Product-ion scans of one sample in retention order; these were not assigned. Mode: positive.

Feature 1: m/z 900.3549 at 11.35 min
115.076:647 175.131:999 447.295:664 520.242:911 606.283:897 607.399:854 642.425:630 651.428:704 825.543:727 898.626:897

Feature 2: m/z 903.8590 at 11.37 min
115.074:414 219.160:567 492.258:435 520.243:504 575.266:625 606.278:999 607.284:555 883.596:446 901.560:502 903.856:787

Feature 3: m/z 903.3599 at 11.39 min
115.074:738 117.091:675 157.103:678 520.245:999 575.264:777 606.281:669 883.584:783 886.554:720 900.106:753 900.617:831

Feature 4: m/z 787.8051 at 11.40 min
124.087:999 447.293:223 505.336:232 563.375:213 607.403:235 621.417:274 679.459:199 723.487:232 781.526:205 787.810:193

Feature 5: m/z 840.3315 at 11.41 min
115.076:628 117.091:722 173.118:598 607.406:742 665.444:580 837.581:801 837.821:803 838.067:700 838.579:765 840.334:999

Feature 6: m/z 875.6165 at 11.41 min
117.092:761 233.173:625 607.405:573 621.420:695 709.473:597 723.486:830 737.502:548 781.532:673 873.599:546 875.618:999

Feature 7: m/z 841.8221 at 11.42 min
117.091:350 665.444:398 723.486:408 781.524:369 827.071:338 839.095:357 839.338:338 839.830:532 840.083:714 841.822:999

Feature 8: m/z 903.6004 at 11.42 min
175.135:498 231.160:636 520.247:999 549.350:541 575.265:748 606.284:736 661.301:999 710.475:458 781.527:510 900.616:519

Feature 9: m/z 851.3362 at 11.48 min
117.090:233 179.116:183 389.249:208 491.316:188 563.374:218 607.406:235 621.416:207 679.462:249 849.599:274 851.339:999

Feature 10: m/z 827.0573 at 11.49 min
115.075:384 175.131:414 607.400:358 665.441:404 679.461:368 709.471:331 737.495:317 824.331:392 825.327:416 827.064:999

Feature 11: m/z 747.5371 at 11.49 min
161.117:63 179.119:51 231.159:53 505.324:53 563.368:58 621.410:67 709.471:59 743.586:65 745.559:71 747.536:999

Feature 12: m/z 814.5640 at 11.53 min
117.090:258 505.334:260 621.416:353 665.448:227 679.461:215 723.485:323 810.309:209 812.547:288 813.064:264 814.562:999

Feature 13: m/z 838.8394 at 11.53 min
117.091:882 447.294:625 607.402:758 665.443:910 679.460:797 723.484:853 781.532:667 782.525:639 836.830:847 838.849:999

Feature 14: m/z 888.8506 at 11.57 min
103.076:253 117.090:217 143.106:218 161.118:256 621.419:232 665.455:236 709.468:281 883.598:267 886.616:241 888.853:999

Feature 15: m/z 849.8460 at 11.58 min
117.090:999 161.118:914 447.292:736 563.377:749 607.398:958 665.446:734 679.452:762 723.489:978 781.526:766 849.853:846

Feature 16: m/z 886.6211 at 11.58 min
115.075:704 233.173:850 447.293:648 491.317:641 563.379:680 651.433:689 665.446:945 723.492:999 825.559:715 883.601:737

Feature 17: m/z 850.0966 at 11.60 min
115.076:569 117.091:999 175.136:593 491.320:695 563.376:835 593.386:641 621.418:655 665.447:726 679.459:837 850.105:643

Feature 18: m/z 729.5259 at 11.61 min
173.117:31 281.244:40 282.251:61 433.278:31 651.429:32 685.435:288 686.436:174 687.442:62 727.507:50 729.527:999

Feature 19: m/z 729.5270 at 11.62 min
281.245:61 282.254:55 486.391:26 491.315:43 532.843:23 621.408:24 685.437:165 686.438:165 687.441:57 729.527:999

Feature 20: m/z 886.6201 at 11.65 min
115.076:443 117.092:560 161.117:538 175.133:999 665.444:560 709.470:597 723.493:530 781.528:541 883.603:586 886.631:659

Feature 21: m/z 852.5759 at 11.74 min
549.362:134 607.405:137 621.415:143 665.440:143 825.550:181 849.591:138 849.852:170 850.098:131 850.841:320 852.579:999

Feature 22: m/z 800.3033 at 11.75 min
113.060:624 117.091:999 161.116:678 175.131:750 389.250:603 607.400:699 665.436:665 679.455:903 737.493:808 781.517:658

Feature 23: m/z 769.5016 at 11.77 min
331.214:66 433.277:59 467.273:74 505.334:81 549.359:71 607.407:69 621.417:74 723.485:56 767.535:55 769.500:999

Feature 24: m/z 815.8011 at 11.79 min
115.075:198 117.091:209 447.292:221 491.317:212 563.376:228 607.401:235 621.417:272 665.442:207 679.460:219 815.803:999

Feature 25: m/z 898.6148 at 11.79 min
115.075:543 175.134:607 520.254:777 575.266:665 606.280:999 607.397:641 661.297:702 825.550:665 878.101:656 878.337:585

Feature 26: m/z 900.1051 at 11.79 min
433.270:486 460.297:401 520.246:665 575.265:759 606.283:939 607.403:505 661.301:999 662.304:364 767.507:568 900.108:533

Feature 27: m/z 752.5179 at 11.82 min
157.102:477 307.266:582 431.279:417 447.294:517 550.366:497 621.416:447 665.444:467 679.461:693 749.533:999 750.543:510

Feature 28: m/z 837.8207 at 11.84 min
115.076:711 175.134:999 505.335:651 549.365:697 607.403:773 621.415:691 665.450:700 723.487:653 781.527:695 837.822:653

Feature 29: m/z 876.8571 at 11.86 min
115.076:330 117.092:452 563.378:313 607.404:363 621.422:376 665.452:339 679.462:321 723.488:329 781.529:347 876.858:999

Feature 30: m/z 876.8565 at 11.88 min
563.376:304 607.400:351 651.431:310 665.443:480 709.469:316 723.484:401 781.531:474 839.566:362 875.118:338 876.860:999

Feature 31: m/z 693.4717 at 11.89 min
141.054:79 175.134:33 391.248:57 465.262:62 466.267:67 491.318:38 540.368:50 561.365:35 577.374:35 693.473:999

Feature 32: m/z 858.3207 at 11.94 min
103.074:177 175.132:140 254.098:177 366.243:153 607.401:141 723.482:171 841.313:194 841.571:188 841.823:154 856.505:999

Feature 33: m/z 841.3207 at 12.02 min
549.362:130 563.378:215 607.407:199 665.446:165 679.456:150 838.845:139 839.098:141 839.344:155 839.579:137 841.318:999

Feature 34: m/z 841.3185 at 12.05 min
505.333:207 563.376:244 607.404:206 621.417:185 723.485:219 781.526:184 838.065:182 839.083:180 839.581:189 841.318:999

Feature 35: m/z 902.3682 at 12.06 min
115.077:434 520.246:777 606.280:999 607.283:415 661.296:760 899.607:436 899.863:359 900.116:403 900.365:422 902.366:508

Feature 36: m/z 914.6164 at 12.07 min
115.075:190 175.135:195 665.438:190 709.471:175 768.519:172 781.528:207 912.393:334 912.642:198 912.877:254 914.619:999

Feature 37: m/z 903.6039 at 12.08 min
103.075:414 520.247:427 575.262:484 606.282:999 661.301:664 662.301:404 888.853:462 889.099:357 901.374:417 901.546:677

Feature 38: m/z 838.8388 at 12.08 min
117.091:806 505.336:809 540.356:765 549.360:757 563.374:681 607.402:988 665.448:999 679.461:731 723.486:661 781.526:719

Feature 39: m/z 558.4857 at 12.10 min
558.279:38 558.487:999

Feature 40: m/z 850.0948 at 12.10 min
115.075:626 117.091:777 175.135:869 491.314:791 549.364:926 607.405:970 651.426:761 665.439:999 767.513:678 781.526:652

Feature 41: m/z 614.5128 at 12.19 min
246.153:18 362.230:78 363.238:29 472.378:57 473.377:9 545.389:8 547.483:8 611.467:9 614.515:999

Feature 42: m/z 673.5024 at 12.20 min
257.153:57 445.295:112 446.291:74 549.361:63 629.369:81 669.471:60 670.478:125 671.544:114 671.654:57 673.503:999

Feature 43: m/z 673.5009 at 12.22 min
141.055:67 163.035:117 249.165:76 424.272:71 445.290:104 561.354:57 651.422:56 670.475:207 671.477:134 673.501:999

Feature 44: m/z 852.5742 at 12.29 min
115.075:193 505.334:177 607.402:189 665.447:183 679.463:180 781.525:193 825.544:159 850.087:215 850.833:410 852.574:999

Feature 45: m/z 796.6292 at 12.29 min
165.092:28 233.191:55 277.215:45 309.279:999 310.281:250 311.285:24 793.499:31 796.629:673

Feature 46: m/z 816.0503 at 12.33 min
117.092:143 505.328:142 549.358:126 563.374:154 621.421:128 665.443:112 737.500:110 781.527:155 814.314:167 816.050:999

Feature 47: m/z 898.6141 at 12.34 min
117.090:443 161.116:790 491.311:415 575.261:992 593.390:435 607.400:590 661.304:999 665.439:517 781.529:643 877.838:458

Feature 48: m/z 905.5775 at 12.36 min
547.269:377 567.261:474 575.266:846 576.268:344 626.273:426 627.281:889 628.285:455 661.303:390 903.565:827 905.578:999

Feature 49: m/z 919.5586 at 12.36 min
549.355:94 563.267:97 578.289:200 579.286:94 591.263:155 609.271:85 622.280:151 841.538:75 901.543:133 919.559:999

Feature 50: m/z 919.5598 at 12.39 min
477.263:152 491.245:93 518.233:96 535.269:106 536.242:90 549.251:106 563.265:148 578.289:170 604.270:108 919.559:999

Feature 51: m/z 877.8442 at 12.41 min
549.362:178 607.407:259 621.416:184 651.432:159 665.446:191 723.486:236 781.533:155 874.341:154 875.619:222 877.851:999

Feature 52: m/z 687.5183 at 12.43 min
124.090:64 395.259:41 511.347:41 555.351:71 583.233:50 594.380:51 607.389:42 685.436:83 685.557:100 687.518:999

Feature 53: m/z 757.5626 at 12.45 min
310.286:28 505.339:44 533.346:33 607.411:50 613.406:31 621.411:27 642.420:29 686.454:27 754.012:33 757.563:999

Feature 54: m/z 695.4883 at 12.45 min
130.098:57 163.039:63 366.223:67 391.246:81 439.201:59 466.536:55 607.404:91 665.454:80 692.464:57 695.492:999

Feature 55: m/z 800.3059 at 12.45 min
117.091:521 161.119:462 219.160:473 309.283:999 505.333:597 563.385:686 607.406:592 737.502:632 797.637:724 798.623:535

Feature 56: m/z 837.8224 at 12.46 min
175.133:587 491.325:595 518.344:595 540.363:699 607.405:719 621.422:949 665.443:595 723.490:999 736.487:568 825.552:555

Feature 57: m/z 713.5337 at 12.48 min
349.215:12 410.253:14 475.310:14 494.673:11 561.885:13 563.370:21 633.411:12 640.958:11 711.431:11 713.535:999

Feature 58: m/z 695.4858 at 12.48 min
141.053:61 281.857:39 391.240:57 447.297:34 453.303:59 467.278:65 607.412:58 651.434:53 679.458:36 695.486:999

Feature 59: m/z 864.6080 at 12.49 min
433.280:925 549.357:675 563.378:808 607.402:834 621.417:781 723.488:905 839.574:710 852.579:999 862.336:702 863.078:982

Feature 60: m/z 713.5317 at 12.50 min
101.059:16 186.128:16 207.123:20 446.273:16 584.384:16 591.876:17 606.900:17 637.420:17 711.575:20 713.532:999

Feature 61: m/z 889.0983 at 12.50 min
115.073:110 205.144:89 575.263:161 665.441:124 781.525:106 839.560:90 869.576:108 886.394:95 887.567:999 889.095:455

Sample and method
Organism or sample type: Cyanobacteria
Mass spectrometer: maXis
Study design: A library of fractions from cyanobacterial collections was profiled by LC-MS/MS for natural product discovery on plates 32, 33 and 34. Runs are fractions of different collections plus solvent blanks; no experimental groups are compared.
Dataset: Cyanobacteria Plate 32 33 34
Keywords: cyanobacterial extracts
